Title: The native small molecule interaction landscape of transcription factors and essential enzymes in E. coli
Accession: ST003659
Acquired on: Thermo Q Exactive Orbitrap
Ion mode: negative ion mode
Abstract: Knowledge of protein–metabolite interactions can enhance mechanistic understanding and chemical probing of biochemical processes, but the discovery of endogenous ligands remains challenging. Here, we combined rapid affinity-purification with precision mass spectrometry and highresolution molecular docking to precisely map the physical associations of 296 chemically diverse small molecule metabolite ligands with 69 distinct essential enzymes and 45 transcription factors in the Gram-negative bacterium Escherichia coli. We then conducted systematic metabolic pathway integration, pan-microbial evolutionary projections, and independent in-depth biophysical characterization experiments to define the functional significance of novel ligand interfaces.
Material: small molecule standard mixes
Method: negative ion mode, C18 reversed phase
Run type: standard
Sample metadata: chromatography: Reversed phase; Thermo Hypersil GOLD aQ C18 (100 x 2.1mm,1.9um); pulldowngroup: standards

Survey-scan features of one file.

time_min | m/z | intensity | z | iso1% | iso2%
2.29 | 402.822 | 9.1e3 | - | - | -
2.29 | 236.940 | 9.0e3 | - | - | -
2.29 | 312.904 | 8.8e3 | - | - | -
2.31 | 163.039 | 4.0e4 | - | - | -
2.31 | 324.888 | 2.5e4 | - | - | -
2.31 | 518.841 | 2.4e4 | - | - | -
2.31 | 508.819 | 1.5e4 | - | - | -
2.31 | 654.719 | 1.5e4 | - | - | -
2.31 | 622.801 | 1.2e4 | - | - | -
2.31 | 486.794 | 1.0e4 | - | - | -
2.31 | 506.837 | 9.5e3 | - | - | -
2.31 | 530.841 | 6.7e3 | - | - | -
2.33 | 350.887 | 2.6e4 | - | - | -
2.33 | 299.056 | 2.4e4 | - | - | -
2.33 | 428.845 | 1.6e4 | - | - | -
2.33 | 414.830 | 1.5e4 | - | - | -
2.33 | 522.853 | 1.5e4 | - | - | -
2.33 | 370.848 | 1.5e4 | - | - | -
2.33 | 484.836 | 1.4e4 | - | - | -
2.33 | 548.852 | 1.3e4 | - | - | -
2.33 | 414.846 | 1.2e4 | - | - | -
2.33 | 301.129 | 1.1e4 | - | - | -
2.33 | 338.903 | 1.0e4 | - | - | -
2.33 | 348.883 | 9.8e3 | - | - | -
2.33 | 358.890 | 8.1e3 | - | - | -
2.33 | 448.887 | 8.0e3 | - | - | -
2.35 | 556.805 | 1.7e4 | - | - | -
2.35 | 504.808 | 1.6e4 | - | - | -
2.35 | 358.873 | 1.2e4 | - | - | -
2.35 | 412.865 | 9.4e3 | - | - | -
2.35 | 766.739 | 7.7e3 | - | - | -
2.36 | 293.045 | 7.1e4 | - | - | -
2.36 | 294.911 | 1.5e4 | - | - | -
2.38 | 332.059 | 1.1e5 | - | - | -
2.38 | 296.082 | 9.9e4 | - | - | -
2.38 | 236.096 | 8.9e4 | - | - | -
2.38 | 334.056 | 3.2e4 | - | - | -
2.38 | 608.870 | 1.4e4 | - | - | -
2.40 | 165.110 | 3.4e4 | - | - | -
2.40 | 293.067 | 2.8e4 | - | - | -
